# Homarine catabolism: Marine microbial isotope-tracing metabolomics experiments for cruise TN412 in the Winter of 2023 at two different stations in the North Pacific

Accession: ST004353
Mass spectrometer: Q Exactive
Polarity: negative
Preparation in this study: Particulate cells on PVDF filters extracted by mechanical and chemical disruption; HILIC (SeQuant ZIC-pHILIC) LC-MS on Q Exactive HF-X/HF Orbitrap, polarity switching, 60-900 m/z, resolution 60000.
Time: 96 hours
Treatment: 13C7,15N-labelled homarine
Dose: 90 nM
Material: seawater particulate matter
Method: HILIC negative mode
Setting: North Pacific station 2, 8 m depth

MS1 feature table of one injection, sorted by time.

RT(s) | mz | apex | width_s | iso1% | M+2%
746 | 215.046 | 6.4e4 | 14 | - | -
747 | 188.056 | 1.2e5 | 11 | - | -
747 | 174.889 | 4.3e4 | 9 | - | -
748 | 174.067 | 4.9e4 | 11 | - | -
749 | 84.008 | 8.3e4 | 9 | - | -
749 | 214.080 | 1.5e5 | 124 | - | -
749 | 357.104 | 8.3e4 | 10 | - | -
749 | 310.130 | 7.0e4 | 13 | - | -
751 | 61.002 | 2.0e5 | 6 | - | -
752 | 272.054 | 2.1e5 | 10 | - | -
752 | 101.060 | 1.2e5 | 150 | - | -
752 | 226.018 | 1.0e5 | 12 | - | -
752 | 225.089 | 4.9e4 | 9 | - | -
752 | 95.975 | 4.4e4 | 11 | - | -
753 | 91.021 | 1.5e5 | 127 | - | -
753 | 407.096 | 1.2e5 | 9 | - | -
753 | 151.062 | 1.2e5 | 10 | - | -
753 | 244.016 | 7.1e4 | 12 | - | -
753 | 139.050 | 6.9e4 | 8 | - | -
753 | 135.970 | 5.1e4 | 32 | - | -
753 | 204.088 | 5.1e4 | 10 | - | -
753 | 158.046 | 4.8e4 | 13 | - | -
754 | 186.025 | 4.8e5 | 12 | 15 | 18
754 | 196.062 | 4.7e4 | 19 | - | -
754 | 103.052 | 4.3e4 | 9 | - | -
755 | 147.042 | 4.4e5 | 9 | 11 | -
755 | 315.081 | 9.2e4 | 7 | - | -
755 | 129.031 | 5.4e4 | 11 | - | -
755 | 203.093 | 4.3e4 | 6 | - | -
756 | 61.996 | 4.2e5 | 123 | - | -
756 | 315.069 | 1.5e5 | 9 | - | -
756 | 151.039 | 4.7e4 | 12 | - | -
756 | 158.035 | 4.4e4 | 12 | - | -
756 | 188.094 | 4.4e4 | 15 | - | -
757 | 61.002 | 2.5e5 | 5 | - | -
757 | 202.003 | 1.3e5 | 12 | - | -
757 | 337.051 | 7.5e4 | 8 | - | -
759 | 61.017 | 1.9e5 | 9 | - | -
759 | 486.076 | 5.4e4 | 6 | - | -
759 | 211.912 | 5.1e4 | 17 | - | -
